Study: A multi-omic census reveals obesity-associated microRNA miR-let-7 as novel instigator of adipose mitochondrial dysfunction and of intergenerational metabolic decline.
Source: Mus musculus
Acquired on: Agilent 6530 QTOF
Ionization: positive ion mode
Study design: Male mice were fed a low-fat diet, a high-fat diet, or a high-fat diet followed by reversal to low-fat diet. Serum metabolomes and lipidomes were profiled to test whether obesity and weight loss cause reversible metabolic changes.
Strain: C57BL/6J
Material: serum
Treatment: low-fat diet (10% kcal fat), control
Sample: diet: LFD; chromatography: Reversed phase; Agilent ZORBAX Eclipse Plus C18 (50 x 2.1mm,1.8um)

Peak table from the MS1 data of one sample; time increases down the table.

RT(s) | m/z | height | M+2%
471 | 336.314 | 1.3e3 | -
471 | 556.439 | 1.3e3 | -
471 | 471.274 | 1.0e3 | -
471 | 362.928 | 8.4e2 | -
471 | 386.294 | 7.3e2 | -
472 | 424.363 | 3.0e3 | -
472 | 406.204 | 1.6e3 | -
472 | 391.286 | 8.2e2 | -
472 | 429.317 | 2.1e3 | -
472 | 363.310 | 1.2e3 | -
472 | 274.272 | 6.7e2 | -
472 | 501.166 | 8.2e2 | -
472 | 328.381 | 6.8e2 | -
473 | 455.306 | 1.1e3 | -
473 | 430.916 | 8.8e2 | -
473 | 732.550 | 7.8e2 | -
473 | 341.353 | 6.9e2 | -
473 | 420.214 | 3.8e3 | -
473 | 436.188 | 1.0e3 | -
473 | 261.131 | 1.0e3 | -
473 | 121.169 | 9.1e2 | -
473 | 810.556 | 7.1e2 | -
474 | 385.293 | 3.1e3 | -
474 | 380.340 | 2.7e3 | -
474 | 473.343 | 1.3e3 | -
474 | 147.073 | 6.8e2 | -
474 | 688.522 | 1.4e3 | -
474 | 182.193 | 9.5e2 | -
475 | 413.236 | 1.3e3 | -
475 | 381.340 | 9.0e2 | -
475 | 273.166 | 7.4e2 | -
475 | 228.268 | 3.6e3 | -
475 | 766.537 | 1.0e3 | -
475 | 122.094 | 1.2e3 | -
475 | 263.077 | 8.2e2 | -
476 | 644.490 | 2.3e3 | -
476 | 355.282 | 8.8e2 | -
476 | 273.222 | 1.8e3 | -
476 | 59.061 | 7.2e2 | -
476 | 600.469 | 2.6e3 | -
476 | 342.373 | 1.6e3 | -
476 | 391.281 | 1.1e3 | -
476 | 405.293 | 7.4e2 | -
476 | 298.349 | 7.1e2 | -
477 | 227.125 | 1.6e3 | -
477 | 605.421 | 9.5e2 | -
477 | 64.082 | 8.4e2 | -
477 | 430.912 | 8.3e2 | -
477 | 399.299 | 8.2e2 | -
477 | 355.277 | 7.6e2 | -
477 | 501.162 | 9.7e2 | -
477 | 304.300 | 8.5e2 | -
478 | 556.443 | 2.8e3 | 19
478 | 561.396 | 1.0e3 | -
478 | 256.300 | 4.1e3 | -
478 | 443.216 | 1.0e3 | -
478 | 834.457 | 9.1e2 | 69
478 | 517.367 | 7.6e2 | -
478 | 394.345 | 6.6e2 | -
478 | 143.033 | 3.7e3 | -
478 | 332.333 | 7.1e2 | -
479 | 427.247 | 2.2e3 | -
479 | 360.340 | 7.7e2 | -
479 | 681.499 | 6.8e2 | -
479 | 127.112 | 9.2e2 | -
479 | 894.488 | 8.2e2 | -
479 | 297.241 | 7.8e2 | -
479 | 792.434 | 7.6e2 | -
479 | 276.171 | 1.6e3 | -
479 | 473.345 | 1.4e3 | -
479 | 100.184 | 9.1e2 | -
479 | 659.481 | 8.2e2 | -
479 | 790.425 | 7.8e2 | -
479 | 394.352 | 7.5e2 | -
479 | 435.337 | 6.6e2 | -
480 | 276.168 | 1.4e3 | -
480 | 489.313 | 8.9e2 | -
480 | 151.098 | 7.1e2 | -
480 | 481.238 | 6.8e2 | -
480 | 429.319 | 3.0e3 | -
480 | 357.241 | 2.7e3 | -
480 | 401.267 | 2.5e3 | -
480 | 445.290 | 9.4e2 | -
480 | 448.349 | 8.8e2 | -
480 | 766.532 | 1.0e3 | -
480 | 407.335 | 9.3e2 | -
481 | 184.985 | 1.4e3 | -
481 | 195.124 | 1.1e3 | -
481 | 746.414 | 7.0e2 | -
481 | 663.454 | 2.1e3 | -
481 | 130.159 | 1.8e3 | -
481 | 391.287 | 1.3e3 | -
481 | 607.262 | 1.0e3 | -
481 | 158.153 | 2.6e3 | -
481 | 121.140 | 1.9e3 | -
481 | 350.325 | 1.5e3 | -
481 | 722.501 | 1.1e3 | -
482 | 85.102 | 3.8e3 | -
482 | 447.347 | 2.6e3 | -
482 | 57.071 | 2.3e3 | -
